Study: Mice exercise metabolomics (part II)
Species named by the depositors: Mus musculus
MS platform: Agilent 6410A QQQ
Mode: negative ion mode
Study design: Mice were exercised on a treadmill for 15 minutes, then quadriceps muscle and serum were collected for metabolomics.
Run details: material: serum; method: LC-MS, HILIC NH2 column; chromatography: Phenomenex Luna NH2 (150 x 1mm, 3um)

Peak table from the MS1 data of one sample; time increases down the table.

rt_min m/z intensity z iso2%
32.59 180.993 8.2e2 - -
32.59 310.903 7.3e2 - -
32.59 211.936 6.5e2 - -
32.62 230.989 9.7e2 - -
32.64 234.006 7.2e2 - -
32.64 293.178 6.7e2 - -
32.64 594.961 6.6e2 - -
32.66 129.094 8.6e2 - -
32.67 271.087 8.4e2 - -
32.67 331.925 6.7e2 - -
32.69 794.951 9.8e2 - -
32.69 144.069 7.0e2 - -
32.71 292.892 7.7e2 - -
32.77 174.958 9.8e2 - -
32.77 364.891 9.7e2 - -
32.77 160.845 9.5e2 - -
32.77 316.068 7.0e2 - -
32.79 256.238 1.4e3 - -
32.79 272.885 1.3e3 - -
32.81 227.204 1.3e3 - -
32.81 265.151 1.2e3 - -
32.81 177.044 1.2e3 - -
32.81 330.086 6.6e2 - -
32.82 208.072 1.7e3 - -
32.82 417.075 1.1e3 - -
32.82 280.984 7.1e2 - -
32.84 208.076 1.8e3 - -
32.86 330.921 1.7e3 - -
32.86 136.938 9.3e2 - -
32.86 313.912 7.5e2 - -
32.86 330.973 7.3e2 - -
32.86 268.902 6.4e2 - -
32.87 314.908 1.3e3 - -
32.89 311.912 8.6e2 - -
32.89 180.995 7.3e2 - -
32.89 394.977 6.9e2 - -
32.91 263.057 1.4e3 - -
32.91 259.925 7.1e2 - -
32.92 136.893 6.8e2 - -
32.96 325.021 1.5e3 - -
32.96 234.928 1.5e3 - -
32.97 194.910 1.7e3 - -
32.97 209.939 1.3e3 - -
32.97 199.176 1.0e3 - -
32.97 292.895 9.6e2 - -
32.97 196.910 8.5e2 - -
32.97 444.979 6.5e2 - -
32.99 196.905 6.9e2 - -
33.01 248.049 1.5e3 - -
33.01 130.996 8.2e2 - -
33.01 271.163 7.4e2 - -
33.02 330.922 1.5e3 - -
33.02 209.071 9.5e2 - -
33.02 162.843 7.8e2 - -
33.02 316.070 6.6e2 - -
33.04 194.909 1.7e3 - -
33.06 230.992 1.0e3 - -
33.06 345.094 9.4e2 - -
33.06 198.957 7.8e2 - -
33.07 276.934 7.2e2 - -
33.11 280.987 7.6e2 - -
33.11 141.021 7.3e2 - -
33.16 248.045 1.9e3 - -
33.16 311.912 7.6e2 - -
33.16 225.081 7.5e2 - -
33.16 1031.977 7.0e2 - -
33.16 330.079 6.7e2 - -
33.17 250.040 6.9e2 - -
33.19 263.056 1.3e3 - -
33.19 276.051 6.6e2 - -
33.21 230.988 1.1e3 - -
33.21 196.907 8.4e2 - -
33.21 195.036 6.7e2 - -
33.22 235.182 1.1e3 - -
33.22 330.083 8.3e2 - -
33.24 211.933 7.0e2 - -
33.27 313.909 6.9e2 - -
33.29 134.897 1.6e3 - -
33.29 332.917 9.1e2 - -
33.31 208.075 1.7e3 - -
33.31 417.073 1.3e3 - -
33.31 241.218 7.6e2 - -
33.34 345.091 1.3e3 - -
33.34 327.022 7.0e2 - -
33.36 262.069 8.3e2 - -
33.36 366.890 6.4e2 - -
33.37 197.809 2.1e3 - -
33.37 234.004 7.1e2 - -
33.39 180.993 1.1e3 - -
33.39 130.995 9.5e2 - -
33.39 1033.990 7.4e2 - -
33.41 417.078 1.1e3 - -
33.41 316.065 6.9e2 - -
33.42 263.056 1.4e3 - -
33.44 177.042 1.2e3 - -
33.44 232.997 9.6e2 - -
33.44 331.105 8.1e2 - -
33.47 271.087 9.4e2 - -
33.47 259.921 6.9e2 - -
33.49 227.203 1.2e3 - -
